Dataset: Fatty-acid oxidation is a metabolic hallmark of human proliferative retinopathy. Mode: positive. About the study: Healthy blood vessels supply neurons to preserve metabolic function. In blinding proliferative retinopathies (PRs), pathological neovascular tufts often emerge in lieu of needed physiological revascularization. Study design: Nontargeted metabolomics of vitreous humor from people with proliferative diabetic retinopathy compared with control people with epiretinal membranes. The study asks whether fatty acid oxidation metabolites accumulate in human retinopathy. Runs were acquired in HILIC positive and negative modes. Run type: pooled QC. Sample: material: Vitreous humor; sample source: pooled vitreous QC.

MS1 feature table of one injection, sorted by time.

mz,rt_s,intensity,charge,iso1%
304.176,486,2.3e5,-,-
705.150,486,2.1e5,1,33
102.055,486,2.1e5,-,-
186.029,486,2.0e5,-,-
611.670,486,9.4e4,-,-
169.309,486,9.1e4,-,-
146.875,486,9.1e4,-,-
106.086,486,6.1e5,-,-
544.121,486,3.9e5,-,-
124.037,486,2.0e5,-,-
208.018,486,1.9e5,-,-
129.066,486,1.7e5,-,-
369.047,486,1.2e5,-,-
795.193,486,8.8e4,-,-
193.058,487,2.4e5,-,-
479.050,487,1.9e5,-,-
195.123,487,1.7e5,-,-
545.114,487,1.4e5,-,-
535.130,487,1.2e5,-,-
203.114,487,9.6e4,-,-
695.194,487,1.4e6,-,-
703.181,487,1.5e5,-,-
779.220,487,1.1e5,-,-
86.096,487,8.7e4,-,-
128.071,488,1.1e5,-,-
611.169,488,2.0e5,-,-
443.053,489,1.3e5,-,-
578.215,489,1.2e5,1,35
695.695,489,9.1e4,-,-
84.044,489,7.7e5,-,-
427.079,489,3.3e5,1,11
250.178,489,1.6e5,-,-
595.130,489,1.5e5,-,-
214.085,489,1.2e5,-,-
402.183,489,1.0e5,-,-
76.076,490,1.5e6,-,-
327.015,490,1.9e5,-,-
254.136,490,9.9e4,-,-
114.091,490,7.7e5,-,-
496.137,490,3.6e5,1,17
173.081,490,1.1e5,-,-
144.982,491,8.1e5,-,-
217.107,491,6.0e5,-,-
328.086,491,3.0e5,1,13
465.131,491,1.3e5,-,-
160.035,491,1.5e6,1,6
396.073,491,1.5e5,-,-
176.009,492,2.4e5,-,-
296.010,492,2.0e5,-,-
297.080,492,1.4e5,-,-
117.068,492,9.0e4,-,-
184.986,492,3.1e5,-,-
365.067,492,9.0e4,-,-
164.930,494,1.6e5,-,-
124.087,495,1.3e6,-,-
100.076,495,3.9e5,-,-
242.926,495,1.8e5,-,-
266.152,495,1.4e5,-,-
217.130,495,2.5e5,1,10
166.086,495,2.0e5,-,-
100.112,495,1.5e5,-,-
290.160,496,1.1e6,1,14
118.065,496,6.9e5,-,-
226.952,496,5.2e5,-,-
302.160,496,1.0e5,-,-
142.948,496,1.0e5,-,-
268.052,497,1.2e6,1,9
252.078,497,6.9e5,1,7
274.060,497,1.2e5,-,-
214.084,497,1.1e5,-,-
186.106,497,2.2e5,1,11
90.977,497,1.9e5,-,-
274.086,497,1.4e5,-,-
139.988,499,4.1e5,-,-
158.964,499,2.0e5,-,-
247.160,499,1.0e5,-,-
100.076,499,4.2e5,1,5
114.091,500,8.3e5,-,-
104.107,500,5.9e5,-,-
202.119,501,2.0e5,-,-
276.181,501,1.7e5,1,19
137.071,502,1.2e6,1,6
152.022,502,1.1e6,1,4
83.060,502,5.5e5,-,-
438.180,502,4.6e5,1,12
329.092,502,4.3e5,1,12
312.016,502,1.4e5,-,-
482.144,502,1.0e5,-,-
114.066,503,1.6e6,-,-
307.110,503,1.3e6,1,8
263.146,503,1.2e6,1,7
416.198,503,4.4e5,1,19
192.015,503,2.9e5,-,-
155.056,503,2.5e5,-,-
460.162,503,1.8e5,-,-
137.045,503,1.6e5,-,-
351.137,503,1.1e5,-,-
115.050,503,1.1e5,-,-
244.028,503,1.1e5,-,-
323.084,503,1.0e5,-,-
286.125,503,1.0e5,-,-
214.085,503,9.8e4,-,-
217.107,503,6.8e5,-,-
248.164,503,4.3e5,-,-
341.048,503,1.3e5,-,-
171.030,503,1.1e5,-,-
420.332,503,1.0e5,-,-
112.037,503,9.2e4,-,-
220.067,504,2.9e5,-,-
159.076,504,1.4e6,1,5
176.103,504,1.2e6,1,9
198.085,504,4.9e5,-,-
73.065,504,1.1e5,-,-
300.202,504,1.1e5,-,-
141.000,505,8.2e5,-,-
141.959,505,8.2e5,-,-
182.985,505,8.1e5,-,-
105.104,505,3.9e5,-,-
240.102,505,2.3e5,-,-
138.995,505,1.5e5,-,-
286.128,505,1.4e5,1,24
113.964,505,1.1e5,-,-
214.084,505,1.0e5,-,-
159.969,505,8.9e4,-,-
84.960,505,1.3e5,-,-
215.089,505,1.2e5,-,-
186.981,506,9.2e5,-,-
140.996,506,7.6e5,-,-
181.988,506,5.4e5,-,-
276.144,506,8.2e5,1,11
158.964,506,1.0e5,-,-
240.121,507,9.9e4,-,-
216.063,508,9.8e4,-,-
142.086,508,1.9e5,-,-
189.123,508,1.3e5,-,-
175.108,509,2.1e5,-,-
159.065,509,1.2e5,-,-
341.168,509,1.1e5,-,-
161.100,509,1.1e6,1,3
306.895,509,1.8e5,-,-
140.962,510,5.8e5,-,-
214.095,510,1.1e5,-,-
98.961,510,8.9e4,-,-
181.988,511,7.1e5,-,-
98.961,511,1.1e5,-,-
161.136,512,1.2e6,1,3
118.086,512,4.2e5,-,-
276.119,512,2.6e5,1,10
112.018,512,2.2e5,-,-
214.085,512,8.7e4,-,-
125.986,512,6.4e5,-,-
99.512,512,2.4e5,-,-
114.956,512,2.2e5,-,-
163.965,512,1.8e5,-,-
182.022,512,1.7e5,-,-
181.014,512,1.6e5,-,-
188.979,513,3.2e5,1,7
116.972,513,1.5e5,-,-
110.071,513,9.8e4,-,-
127.968,513,9.6e4,-,-
111.020,513,5.5e5,-,-
161.038,513,5.4e5,1,6
161.969,513,5.3e5,-,-
118.086,513,5.2e5,1,6
226.012,513,4.0e5,1,10
115.964,513,1.9e5,-,-
147.952,513,1.0e5,-,-
142.991,514,7.0e5,-,-
125.972,514,2.8e5,-,-
187.984,514,1.0e5,-,-
131.533,514,9.7e4,-,-
266.152,515,1.4e5,-,-
185.983,515,9.9e4,-,-
110.009,515,1.1e6,-,-
104.071,516,8.8e5,1,5
118.065,516,7.3e5,-,-
264.119,516,2.3e5,-,-
144.982,517,1.1e6,-,-
125.986,517,8.0e5,-,-
94.545,517,3.0e5,-,-
83.536,517,2.7e5,-,-
257.939,517,3.6e5,1,14
206.140,518,5.6e5,1,14
298.966,518,2.5e5,-,-
293.047,518,1.2e5,-,-
300.961,518,1.0e5,-,-
129.066,519,9.6e5,-,-
94.545,519,8.1e5,-,-
114.558,519,3.6e5,-,-
277.073,519,2.5e5,-,-
307.122,519,2.0e5,-,-
275.950,519,1.6e5,-,-
378.996,519,1.4e5,-,-
255.939,519,1.2e5,-,-
128.022,519,1.2e5,-,-
71.029,519,1.0e5,-,-
151.029,519,9.8e4,-,-
224.990,519,7.7e5,1,10
83.037,519,6.2e5,-,-
255.091,519,5.8e5,1,11
291.977,519,5.8e5,-,-
141.051,519,4.8e5,1,18
286.959,519,4.6e5,-,-
164.067,519,4.2e5,1,15
337.969,519,3.6e5,-,-
355.980,519,3.4e5,1,35
170.047,519,3.3e5,1,15
193.063,519,2.9e5,-,-
423.955,519,2.7e5,-,-
240.953,519,2.6e5,-,-
166.086,519,2.5e5,-,-
269.011,519,2.0e5,-,-
339.967,519,2.0e5,-,-
269.949,519,1.7e5,-,-
314.953,519,1.7e5,-,-
182.962,519,1.7e5,-,-
293.974,519,1.7e5,-,-
203.007,519,1.3e5,-,-
332.964,519,1.1e5,-,-
258.964,519,1.1e5,-,-
405.957,519,9.0e4,1,28
243.000,520,1.5e6,1,12
95.044,520,9.9e5,-,-
309.975,520,6.7e5,1,32
268.014,520,2.7e5,1,22
73.532,520,2.6e5,-,-
218.984,520,2.4e5,-,-
288.956,520,2.4e5,1,26
91.542,520,2.3e5,-,-
323.091,520,1.9e5,-,-
281.980,520,1.7e5,-,-
425.952,520,1.7e5,-,-
400.939,520,1.6e5,-,-
165.051,520,1.5e5,-,-
245.995,520,1.4e5,-,-
327.985,520,1.3e5,-,-
180.073,520,1.2e5,-,-
237.021,520,1.0e5,-,-
150.825,520,9.5e4,-,-
220.981,520,9.4e4,-,-
239.016,520,9.4e4,-,-
83.536,520,6.8e5,-,-
83.037,520,6.7e5,-,-
268.948,520,4.7e5,-,-
268.961,520,4.2e5,1,27
146.030,520,4.1e5,-,-
200.973,520,3.7e5,1,25
83.039,520,3.2e5,-,-
287.959,520,2.1e5,-,-
338.970,520,1.6e5,-,-
250.950,520,1.5e5,-,-
424.956,520,1.5e5,-,-
401.940,520,1.3e5,-,-
214.084,520,1.2e5,-,-
402.936,520,1.2e5,1,24
295.969,520,8.8e4,-,-
83.060,521,7.1e5,-,-
100.024,521,3.7e5,-,-
270.946,521,1.8e5,-,-
151.247,521,1.4e5,-,-
382.941,521,1.2e5,-,-
155.030,521,1.1e5,-,-
226.987,521,1.1e5,-,-
94.545,521,9.7e5,-,-
163.123,521,4.9e5,1,12
262.129,521,3.1e5,1,8
154.030,521,1.3e5,-,-
197.041,521,1.3e5,-,-
168.565,521,1.2e5,-,-
144.102,522,6.2e5,-,-
262.165,522,2.1e5,-,-
292.977,522,1.3e5,-,-
245.161,522,2.2e5,-,-
216.096,522,9.3e4,-,-
167.013,524,6.1e5,-,-
146.092,524,2.1e5,-,-
166.053,524,1.7e5,-,-
260.149,524,3.1e5,1,15
203.139,524,1.1e5,-,-
144.982,525,1.1e6,-,-
114.091,525,7.7e5,-,-
239.967,526,6.8e5,1,5
102.034,526,6.7e5,-,-
217.107,526,6.5e5,-,-
198.940,526,1.5e5,-,-
266.928,526,1.4e5,-,-
307.954,526,1.2e5,-,-
280.993,526,3.7e5,1,13
257.977,526,3.3e5,1,15
216.951,526,1.8e5,-,-
284.938,526,8.7e4,-,-
330.170,527,3.3e5,2,44
230.186,527,1.8e5,-,-
339.069,527,9.6e4,-,-
176.128,527,1.9e5,-,-
266.152,527,1.7e5,-,-
81.521,528,2.7e5,-,-
172.133,528,1.9e5,-,-
183.006,528,1.6e5,-,-
102.970,528,1.4e5,-,-
112.978,528,1.1e5,-,-
173.081,528,1.1e5,-,-
133.976,528,9.3e4,-,-
145.050,528,8.9e5,1,6
99.531,528,5.5e5,-,-
152.947,528,5.4e5,-,-
344.876,528,3.4e5,-,-
385.902,528,2.9e5,1,8
300.916,528,1.6e5,-,-
394.858,528,1.5e5,-,-
147.990,528,1.1e5,-,-
123.049,528,9.7e4,-,-
126.989,529,1.2e6,1,12
226.105,529,1.1e6,1,8
129.979,529,8.3e5,-,-
242.079,529,5.3e5,1,13
70.013,529,1.9e5,-,-
102.535,529,1.7e5,-,-
126.983,529,1.6e5,-,-
203.793,529,1.4e5,-,-
208.039,530,8.1e5,-,-
185.023,530,7.9e5,-,-
296.971,530,7.1e5,1,7
94.065,530,4.6e5,1,5
474.834,530,1.7e5,-,-
97.991,530,1.5e5,-,-
91.028,530,1.4e5,-,-
218.910,530,1.3e5,-,-
88.023,530,8.8e4,-,-
122.547,530,7.6e5,-,-
171.006,530,4.9e5,-,-
160.133,530,3.2e5,-,-
79.018,530,2.9e5,-,-
259.937,530,1.7e5,-,-
88.953,530,1.6e5,-,-
168.010,530,1.5e5,-,-
250.939,530,1.1e5,-,-
232.928,531,8.7e5,-,-
273.955,531,7.3e5,-,-
111.039,531,6.9e5,-,-
81.521,531,2.8e5,-,-
362.886,531,2.0e5,-,-
204.132,531,1.7e5,-,-
282.905,531,6.7e5,-,-
193.974,531,2.7e5,-,-
127.982,531,2.3e5,-,-
412.863,531,1.9e5,-,-
273.917,531,1.1e5,-,-
145.000,531,1.1e5,-,-
262.165,532,1.1e6,1,12
167.017,532,1.5e5,-,-
102.034,532,1.5e6,-,-
157.084,532,1.0e5,-,-
90.526,533,1.4e6,-,-
323.932,533,1.9e5,-,-
166.086,533,2.3e5,1,12
149.023,534,7.9e5,-,-
214.084,534,1.1e5,-,-
81.521,534,1.7e5,-,-
129.052,534,1.1e5,-,-
90.526,535,9.5e5,-,-
214.084,535,1.0e5,-,-
229.130,535,8.9e4,-,-
176.011,536,3.7e5,-,-
160.037,536,2.4e5,-,-
160.023,536,1.3e5,-,-
114.091,537,7.9e5,-,-
214.092,537,5.2e5,-,-
214.085,537,1.8e5,-,-
214.096,537,1.7e5,-,-
141.000,537,8.9e5,-,-
118.065,537,7.4e5,-,-
166.086,537,1.9e5,-,-
102.091,537,1.2e5,-,-
248.149,538,6.8e5,1,12
353.220,538,2.6e5,-,-
123.092,539,8.0e5,-,-
350.893,539,3.3e5,-,-
184.094,539,1.1e6,1,10
200.068,539,5.2e5,-,-
125.021,539,1.9e5,-,-
103.039,540,1.0e5,-,-
162.347,541,3.2e5,-,-
161.879,541,2.1e5,-,-
176.128,541,1.2e5,-,-
90.526,541,5.6e5,-,-
188.128,541,4.3e5,1,6
143.082,541,1.4e5,-,-
161.114,541,1.3e5,-,-
301.174,542,2.5e5,-,-
140.996,542,1.6e5,-,-
418.880,542,1.2e5,-,-
90.977,542,9.2e4,-,-
279.192,543,2.9e5,-,-
162.120,543,1.6e5,-,-
217.107,543,6.2e5,-,-
119.084,543,5.4e5,-,-
235.165,544,2.4e5,-,-
273.121,544,1.7e5,-,-
119.083,544,5.6e5,-,-
